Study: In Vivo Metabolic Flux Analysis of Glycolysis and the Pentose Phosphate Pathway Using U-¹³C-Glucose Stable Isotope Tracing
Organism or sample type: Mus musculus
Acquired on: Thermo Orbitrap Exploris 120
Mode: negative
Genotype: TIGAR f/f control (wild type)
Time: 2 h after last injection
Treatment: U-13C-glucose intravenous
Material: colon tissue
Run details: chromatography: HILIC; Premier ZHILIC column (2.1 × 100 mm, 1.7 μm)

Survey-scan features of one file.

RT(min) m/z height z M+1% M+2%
0.04 116.9285 1.6e7 - - -
0.06 116.9285 1.5e7 - - -
0.11 116.9286 1.5e7 - - -
0.15 116.9286 1.5e7 - - -
0.20 116.9285 1.4e7 1 0 -
0.22 116.9286 1.4e7 - - -
0.33 489.2775 3.0e6 1 30 6
0.34 473.2825 6.2e7 1 31 5
0.34 116.9286 1.8e7 - - -
0.34 573.2079 4.3e6 1 34 9
0.34 374.2448 1.8e7 1 24 2
0.34 437.2908 1.1e7 1 27 6
0.34 465.3044 8.2e6 1 29 6
0.34 205.1598 5.3e6 1 18 -
0.34 134.8947 5.1e6 - - -
0.34 439.3064 4.2e6 1 27 4
0.34 965.4274 3.2e6 1 66 -
0.34 238.0370 2.6e6 1 11 -
0.35 865.5023 8.5e6 1 66 -
0.35 359.2955 6.8e6 1 27 -
0.35 221.1547 4.1e6 1 16 -
0.35 841.5025 3.5e6 1 48 -
0.35 843.5182 3.2e6 1 49 -
0.35 335.2956 2.5e6 1 21 -
0.36 331.2643 1.3e8 1 24 3
0.36 309.2799 1.2e7 1 26 -
0.36 357.2798 1.0e7 1 26 -
0.36 333.2799 9.8e6 1 23 -
0.36 339.1998 6.4e6 1 20 6
0.36 817.5025 4.5e6 1 47 -
0.36 355.2642 4.1e6 1 31 -
0.36 158.9391 3.6e6 - - -
0.36 232.0364 3.2e6 - - -
0.36 208.0265 3.2e6 - - -
0.36 819.5186 2.7e6 1 47 -
0.36 283.2642 9.3e7 1 20 2
0.36 329.2486 6.2e7 1 25 2
0.36 307.2642 3.5e7 1 20 -
0.36 325.1844 9.5e6 1 15 -
0.36 223.0284 7.9e6 - - -
0.36 293.1794 4.2e6 1 15 -
0.36 295.2642 3.3e6 1 23 -
0.37 305.2486 3.0e8 1 22 3
0.37 840.5759 5.7e6 - - -
0.38 281.2486 4.1e8 1 19 5
0.38 303.2330 3.7e8 1 23 2
0.38 327.2330 2.1e8 1 24 2
0.38 265.1479 1.0e7 - - -
0.38 311.1687 6.5e6 1 20 -
0.38 747.5177 4.3e6 1 54 -
0.38 259.2431 4.3e6 1 21 -
0.38 269.2487 3.0e6 - - -
0.38 842.5914 2.6e6 1 51 -
0.38 201.0710 2.6e6 - - -
0.38 202.0788 1.3e7 1 21 -
0.38 203.0866 6.0e6 - - -
0.38 427.1581 3.8e6 1 21 -
0.38 841.5792 3.0e6 - - -
0.39 283.2554 6.2e6 1 10 11
0.39 227.2016 5.2e6 - - -
0.39 335.1106 2.8e6 - - -
0.39 279.2330 2.3e8 1 20 -
0.39 301.2174 5.8e6 - - -
0.39 816.5763 2.9e6 - - -
0.39 722.5128 2.5e6 1 41 -
0.40 255.2330 2.2e8 1 18 2
0.40 253.2173 6.0e7 1 16 3
0.40 277.2173 1.8e7 1 18 8
0.40 407.2568 5.7e6 1 23 -
0.40 267.2330 5.7e6 1 17 -
0.40 297.1532 2.8e6 - - -
0.40 299.2592 2.4e6 1 28 -
0.41 116.9286 1.2e7 - - -
0.41 321.2435 2.8e6 - - -
0.41 251.2017 2.7e6 1 19 -
0.41 227.2017 2.2e7 1 18 2
0.41 241.2173 9.4e6 - - -
0.41 225.1860 4.0e6 - - -
0.41 171.1388 2.8e6 - - -
0.43 319.2279 1.1e7 1 26 3
0.43 171.1391 5.3e6 1 14 -
0.43 297.2435 4.0e6 1 18 -
0.43 409.2724 3.4e6 1 31 -
0.43 295.2279 5.6e6 1 18 -
0.43 199.1703 3.4e6 1 18 -
0.43 269.2122 3.2e6 1 20 -
0.43 116.9286 1.3e7 - - -
0.45 271.2279 4.5e6 1 16 -
0.45 134.8948 2.7e6 - - -
0.45 279.1967 4.7e6 1 21 -
0.46 116.9286 1.3e7 - - -
0.46 455.3167 2.8e6 1 31 -
0.47 241.0731 3.3e6 1 15 -
0.47 118.9926 1.3e7 1 2 -
0.47 162.9824 3.9e6 - - -
0.48 215.0020 2.7e6 - - -
0.48 171.1391 2.7e6 - - -
0.49 293.1758 4.5e6 1 20 -
0.50 528.2732 4.0e6 1 29 -
0.52 187.0070 1.2e7 1 8 4
0.52 157.1234 7.0e6 1 11 -
0.52 333.2072 5.4e6 1 20 2
0.53 134.8947 4.8e6 - - -
0.54 582.3776 3.2e7 1 31 6
0.54 555.2729 3.9e6 1 30 -
0.54 885.5498 3.2e6 - - -
0.54 580.3621 1.6e7 1 31 -
0.54 483.2728 1.4e7 1 27 8
0.54 578.3463 7.7e6 1 35 -
0.54 602.3463 2.7e6 1 30 -
0.54 508.3409 2.6e6 - - -
0.55 554.3462 1.2e8 1 30 6
0.55 462.2990 1.2e7 1 24 4
0.55 537.3311 4.0e6 1 33 5
0.55 540.3307 2.9e6 1 32 7
0.55 480.3095 3.5e7 1 26 4
0.55 436.2833 1.9e7 1 20 2
0.55 206.0856 5.9e6 1 8 -
0.55 552.3308 5.1e6 1 31 -
0.55 209.1547 3.9e6 1 12 -
0.55 536.2086 2.7e6 1 28 -
0.55 464.3146 2.6e6 1 26 -
0.55 143.1078 2.6e6 - - -
0.56 172.9914 3.5e7 1 7 4
0.56 478.2939 2.7e7 1 26 -
0.56 500.2783 4.2e6 1 28 4
0.56 389.2697 3.5e6 1 31 12
0.56 526.3150 3.0e6 1 34 28
0.56 578.2191 2.8e6 1 36 6
0.56 580.2350 2.6e6 1 28 -
0.56 353.2333 2.5e6 1 28 -
0.56 452.2783 1.7e7 1 21 4
0.56 351.2176 5.2e6 1 23 -
0.56 315.1966 2.7e6 1 25 -
0.56 476.2782 2.7e6 1 28 -
0.57 450.2626 2.7e6 1 20 -
0.57 391.2853 6.3e7 1 27 3
0.57 116.9286 1.0e7 - - -
0.57 134.8948 3.0e6 - - -
0.58 188.0387 1.1e7 1 8 4
0.58 235.9737 3.0e6 - - -
0.59 188.9863 7.1e6 1 6 4
0.61 116.9286 1.7e7 - - -
0.62 158.9391 3.1e6 - - -
0.66 116.9286 1.5e7 - - -
0.66 235.9737 2.5e6 - - -
0.67 116.9286 1.5e7 - - -
0.71 116.9286 1.7e7 - - -
0.74 116.9286 1.7e7 - - -
0.79 235.9737 2.5e6 - - -
0.81 111.0200 7.8e6 - - -
0.83 116.9286 2.1e7 - - -
0.83 117.9287 2.4e6 - - -
0.83 111.0200 3.2e7 1 9 2
0.86 157.9009 3.7e6 - - -
0.91 116.9286 1.6e7 - - -
0.93 116.9286 1.5e7 - - -
0.94 116.9286 1.6e7 - - -
0.97 407.2803 3.5e6 1 30 4
0.99 116.9286 1.4e7 - - -
1.03 216.8538 5.2e6 - - -
1.03 212.0023 5.2e6 1 10 5
1.04 235.9737 2.6e6 - - -
1.07 116.9286 1.4e7 - - -
1.08 235.9737 2.8e6 - - -
1.11 139.0765 4.6e6 - - -
1.12 183.0662 6.8e7 1 11 1
1.13 282.9916 4.2e6 1 10 2
1.16 134.0472 5.3e6 - - -
1.20 116.9286 1.9e7 - - -
1.20 134.0472 1.4e7 1 7 -
1.20 194.9058 2.6e6 - - -
1.21 366.0146 5.4e6 1 12 3
1.21 116.9286 2.0e7 1 0 -
1.21 266.0895 7.2e6 1 14 3
1.22 134.0472 1.3e7 - - -
1.26 116.9286 1.4e7 - - -
1.26 134.0473 2.6e6 - - -
1.29 407.2803 5.4e6 1 27 -
1.33 235.9737 3.1e6 - - -
1.36 110.0248 2.4e6 1 13 10
1.37 116.9285 3.4e7 - - -
1.37 279.0389 7.1e6 1 12 34
1.37 200.0564 7.0e6 1 11 4
1.37 158.9391 3.4e6 - - -
1.37 243.0622 4.8e7 1 13 4
1.37 111.0200 2.6e6 1 9 -
1.38 135.0312 1.0e7 - - -
1.38 235.9736 2.5e6 - - -
1.39 116.9286 3.7e7 - - -
1.39 117.9287 4.4e6 - - -
1.39 150.0230 3.5e6 - - -
1.40 342.9874 7.5e6 1 9 4
1.40 135.0312 3.7e7 - - -
1.40 234.9565 1.5e7 - - -
1.41 135.0312 4.4e7 1 8 1
1.42 327.9873 2.6e6 1 15 4
1.42 116.9286 3.7e7 1 0 -
1.42 234.9565 1.9e7 1 7 3
1.44 116.9286 3.1e7 - - -
1.46 110.9758 3.6e6 1 1 5
1.48 116.9286 1.7e7 - - -
1.59 243.8993 3.9e7 1 1 39
1.59 198.9043 2.7e7 1 0 2
1.59 244.8972 2.4e7 1 3 2
1.59 209.9491 4.8e6 1 13 16
1.59 152.9114 3.8e6 - - -
1.63 116.9285 1.1e7 - - -
1.64 116.9286 1.1e7 - - -
1.80 234.9758 3.3e6 1 3 -
1.80 235.9737 5.2e6 - - -
1.82 151.0261 2.0e7 - - -
1.84 163.0183 1.1e7 1 4 4
1.84 136.0074 8.5e6 1 3 4
1.85 116.9286 1.2e7 - - -
1.85 108.0203 2.8e6 1 7 -
1.86 151.0261 5.3e7 1 8 1
1.86 250.9514 1.3e7 1 7 3
1.86 158.9391 2.6e6 - - -
1.86 116.9286 1.3e7 - - -
1.89 116.9286 1.0e7 - - -
1.95 87.0087 2.6e6 1 11 8
1.96 267.0735 5.3e7 1 14 4
1.96 535.1543 2.8e6 1 27 12
1.97 116.9286 1.2e7 - - -
2.05 116.9286 8.9e6 - - -
2.07 116.9286 9.3e6 - - -
2.11 116.9286 9.7e6 - - -
2.12 116.9286 1.0e7 - - -
2.14 164.0717 5.2e6 1 11 -
2.14 194.9058 2.5e6 - - -
2.17 116.9286 9.5e6 - - -
2.20 116.9286 9.9e6 - - -
2.21 235.9737 5.0e6 1 1 -
2.23 89.0244 2.8e6 - - -
2.23 234.9758 3.4e6 - - -
2.23 130.0874 3.3e6 - - -
2.23 201.0255 3.2e6 - - -
2.23 164.0717 2.8e6 - - -
2.24 130.0873 1.6e7 - - -
2.26 130.0874 4.4e7 - - -
2.27 364.2816 9.5e6 1 18 2
2.28 131.0907 3.1e6 1 3 -
2.28 89.0244 3.0e6 1 8 3
2.28 378.1205 2.8e6 1 13 -
2.30 116.9285 5.8e6 - - -
2.32 158.9391 2.5e6 - - -
2.33 116.9286 9.7e6 - - -
2.35 116.9286 1.1e7 - - -
2.38 116.9286 1.1e7 - - -
2.38 194.9058 2.9e6 - - -
2.42 166.0179 1.7e7 1 6 5
2.42 116.9286 7.9e6 - - -
2.45 130.0874 4.9e6 - - -
2.46 203.0826 2.4e6 - - -
2.47 130.0874 6.0e6 1 7 -
2.47 157.0367 2.7e6 1 4 -
2.48 178.0180 5.3e6 1 6 4
2.51 116.9286 9.8e6 - - -
2.53 116.9286 8.3e6 - - -
2.55 129.0194 2.9e6 - - -
2.60 116.9286 7.4e6 - - -
2.61 201.0255 3.6e6 - - -
2.62 235.9737 5.2e6 - - -
2.64 282.0844 2.6e6 1 17 5
2.64 152.0023 9.5e7 1 3 5
2.65 201.0255 4.0e6 1 14 -
2.65 106.9809 3.3e6 - - -
2.65 116.9286 2.6e6 - - -
2.67 116.9286 4.5e6 - - -
2.70 116.9286 7.5e6 - - -
2.70 254.9816 4.6e6 1 8 5
2.72 116.9286 8.1e6 - - -
2.73 158.9391 2.4e6 - - -
2.74 116.9286 8.0e6 - - -
2.74 201.0255 3.8e6 - - -
2.76 89.0244 2.5e7 1 3 16
2.77 92.0344 1.5e7 - - -
2.77 89.0244 6.9e7 - - -
2.77 90.0277 1.8e7 - - -
2.78 89.0244 9.5e7 - - -
2.79 189.0556 3.3e6 1 11 35
2.79 89.0244 1.6e8 1 14 9
2.79 92.0344 5.6e7 1 0 1
2.79 218.1034 8.2e6 1 10 1
2.80 89.0244 1.6e8 1 14 9
2.80 187.0419 1.9e7 - - -
2.80 190.0520 1.2e7 1 12 8
2.80 186.0456 5.0e6 - - -
2.80 188.0453 4.8e6 1 6 -
2.80 189.0487 3.5e6 - - -
2.81 189.0556 2.8e6 1 12 49
2.83 92.0345 1.8e7 - - -
2.86 89.0244 2.8e7 - - -
2.86 124.9914 2.6e6 - - -
2.89 124.9914 7.7e6 1 3 5
2.89 116.9286 5.3e6 - - -
2.93 116.9286 8.8e6 - - -
2.94 158.9391 2.4e6 - - -
2.95 116.9286 9.1e6 - - -
2.95 89.0244 6.5e6 - - -
2.98 116.9286 8.3e6 - - -
3.02 89.0244 4.8e6 - - -
3.03 300.0395 2.4e6 1 9 4
3.03 116.0717 6.0e6 1 6 -
3.04 116.9286 8.6e6 - - -
3.05 116.0717 6.3e6 1 6 1
3.10 116.9286 7.2e6 - - -
3.11 206.0459 5.1e6 1 13 1
3.13 116.9286 8.7e6 - - -
3.18 89.0244 3.3e6 - - -
3.19 114.0561 4.0e6 1 7 2
3.20 350.1092 2.6e6 1 21 7
3.21 114.0561 4.1e6 1 11 -
3.21 89.0244 3.4e6 - - -
3.22 189.0405 3.7e6 1 8 2
3.27 180.0666 3.3e6 1 10 1
3.27 194.9059 2.8e6 - - -
3.28 116.9286 9.1e6 1 0 1
3.29 89.0244 3.1e6 - - -
3.30 201.0255 5.7e6 - - -
3.34 116.9286 8.3e6 - - -
3.34 235.9737 5.6e6 - - -
3.35 234.9758 3.8e6 1 5 -
3.36 170.8332 2.7e6 1 6 49
3.36 134.8947 6.3e6 - - -
3.39 170.8333 2.5e6 1 8 18
3.40 134.8947 6.0e7 - - -
3.40 135.8948 7.1e6 1 6 33
3.40 132.9002 3.1e6 - - -
3.40 167.8344 1.9e7 - - -
3.40 164.8390 5.2e7 1 2 -
3.41 168.8320 8.0e6 - - -
3.41 177.8600 2.7e6 - - -
3.42 89.0244 2.5e6 - - -
3.43 162.8425 5.9e7 - - -
3.43 168.8320 1.0e7 - - -
3.43 177.8600 3.0e6 - - -
3.43 132.9002 2.9e6 - - -
3.43 174.8609 2.8e6 - - -
3.43 202.0788 2.5e6 - - -
3.44 162.8425 5.1e7 - - -
3.44 130.8893 1.2e7 1 12 -
3.44 128.8922 1.1e7 1 14 -
3.44 135.8948 5.7e6 - - -
3.44 177.8600 2.8e6 - - -
3.46 132.8864 4.5e6 1 10 6
3.47 134.8948 4.0e7 - - -
3.47 162.8425 4.6e7 - - -
3.48 164.8390 6.3e7 1 1 -
3.48 89.0244 4.3e6 - - -
3.49 167.8344 2.4e7 - - -
3.49 174.8609 2.7e6 - - -
3.50 89.0244 5.4e6 1 13 10
3.51 164.8390 8.7e7 - - -
3.51 165.8373 7.9e7 - - -
3.51 163.8403 7.9e7 - - -
3.51 162.8425 6.4e7 - - -
3.51 166.8353 4.0e7 - - -
3.51 167.8344 2.6e7 - - -
3.51 168.8320 1.1e7 - - -
3.51 135.8948 7.2e6 1 6 31
3.51 180.8596 5.3e6 - - -
3.51 178.8588 3.2e6 - - -
3.51 177.8600 3.1e6 - - -
3.51 169.8314 3.1e6 - - -
3.51 174.8609 3.0e6 - - -
3.52 201.0255 2.5e6 - - -
3.52 177.8602 3.1e6 - - -
3.53 89.0244 5.4e6 - - -
3.54 135.8948 7.0e6 - - -
3.54 132.9002 3.2e6 - - -
3.54 134.8947 5.8e7 1 0 35
3.54 169.8315 2.5e6 - - -
3.55 134.8947 4.6e7 - - -
3.58 116.9286 3.4e6 - - -
3.60 116.9286 4.6e6 - - -
3.62 116.9286 5.9e6 - - -
3.63 116.9286 5.5e6 - - -
3.63 201.0255 5.1e6 - - -
3.64 235.9737 6.3e6 1 1 1
3.64 89.0244 3.9e6 - - -
3.65 185.0220 2.5e6 1 5 1
3.66 89.0244 4.6e6 - - -
3.66 156.9908 1.1e7 1 8 12
3.67 89.0244 4.3e6 - - -
3.69 158.9889 5.6e6 - - -
3.71 156.9908 9.3e7 1 0 8
3.71 352.9448 4.6e7 1 9 22
3.71 450.9218 2.9e7 1 11 29
3.71 254.9679 1.9e7 1 7 14
3.71 646.8758 1.6e7 1 16 44
3.71 548.8989 1.5e7 1 14 34
3.71 744.8529 9.0e6 1 18 48
3.71 842.8297 4.9e6 1 24 65
3.71 157.9942 4.4e6 1 18 8
3.71 940.8065 2.4e6 1 21 62
3.76 235.9736 5.3e6 - - -
3.79 89.0244 3.1e6 - - -
3.81 234.9758 4.3e6 - - -
